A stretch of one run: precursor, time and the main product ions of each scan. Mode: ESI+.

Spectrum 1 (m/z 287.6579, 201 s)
117.053, 56; 120.082, 47; 124.076, 546; 125.007, 196; 125.082, 67; 126.014, 104; 127.021, 76; 132.079, 95; 136.076, 49; 145.044, 142; 145.076, 69; 148.078, 66; 159.091, 66; 160.100, 84; 162.092, 151; 164.073, 75; 166.087, 552; 179.067, 52; 204.089, 86; 219.113, 1000; 220.114, 146; 262.155, 132

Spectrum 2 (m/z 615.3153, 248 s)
159.097, 49; 190.092, 71; 202.085, 127; 311.140, 46; 313.154, 159; 321.161, 101; 325.153, 227; 326.156, 65; 327.168, 48; 343.161, 104; 344.170, 88; 365.149, 1000; 366.155, 343; 367.162, 161; 468.247, 45; 490.234, 367; 491.238, 277; 492.244, 224; 493.247, 100; 571.320, 55; 613.299, 402; 615.314, 731

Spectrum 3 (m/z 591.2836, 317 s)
118.066, 105; 120.083, 81; 146.061, 867; 147.064, 73; 180.103, 1000; 180.139, 222; 181.108, 76; 182.082, 77; 203.083, 408; 208.135, 114; 236.107, 154; 265.086, 133; 282.114, 308; 293.131, 84; 303.172, 524; 304.179, 78; 327.134, 218; 339.136, 89; 343.165, 92; 344.171, 86; 384.161, 88; 468.251, 105

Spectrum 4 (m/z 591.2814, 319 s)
118.068, 60; 120.084, 57; 146.061, 366; 180.103, 1000; 180.139, 97; 181.107, 66; 203.083, 178; 208.135, 126; 236.107, 72; 265.088, 90; 282.111, 94; 303.171, 329; 304.178, 41; 327.136, 89; 339.135, 41; 343.170, 67; 344.169, 50; 345.179, 67; 384.161, 60; 468.252, 61; 470.259, 63

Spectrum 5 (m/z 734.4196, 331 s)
72.084, 25; 146.058, 26; 224.201, 32; 252.195, 34; 285.137, 29; 305.116, 36; 321.152, 29; 438.223, 37; 450.182, 24; 466.207, 110; 467.215, 41; 734.423, 1000

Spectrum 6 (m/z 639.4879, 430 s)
321.210, 117; 339.223, 692; 340.225, 133; 357.233, 1000; 358.238, 238; 375.244, 297; 376.245, 65; 639.489, 239

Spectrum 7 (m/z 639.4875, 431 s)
321.210, 126; 339.221, 666; 340.225, 132; 357.233, 1000; 358.235, 161; 375.244, 256; 376.246, 58; 639.491, 231

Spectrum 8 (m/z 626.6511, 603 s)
190.903, 69; 476.996, 45; 477.990, 63; 541.007, 108; 542.007, 63; 622.031, 41; 623.033, 1000; 624.035, 615; 625.037, 71

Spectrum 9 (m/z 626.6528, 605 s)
190.901, 79; 456.996, 43; 476.999, 65; 478.998, 47; 541.010, 146; 542.015, 60; 622.030, 73; 623.033, 1000; 624.035, 664; 625.030, 70

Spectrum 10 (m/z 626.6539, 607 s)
190.903, 137; 394.976, 45; 415.971, 44; 456.993, 48; 477.993, 69; 478.995, 59; 541.006, 211; 542.015, 56; 559.025, 64; 622.037, 65; 623.031, 1000; 624.033, 762; 625.036, 78

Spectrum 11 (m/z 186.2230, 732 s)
57.939, 101; 102.958, 60; 114.957, 193; 115.965, 75; 116.973, 727; 117.978, 64; 118.969, 280; 126.969, 305; 127.975, 50; 128.964, 86; 130.954, 71; 132.968, 74; 148.962, 1000; 149.965, 43; 150.958, 302; 158.958, 198; 160.954, 68

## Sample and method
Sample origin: Homo sapiens
MS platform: impact
This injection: material: feces; clinical group: Crohn's disease; treatment: surgery (ileocolonic resection or colectomy)
Title: SEED Grants - IBD Fecal
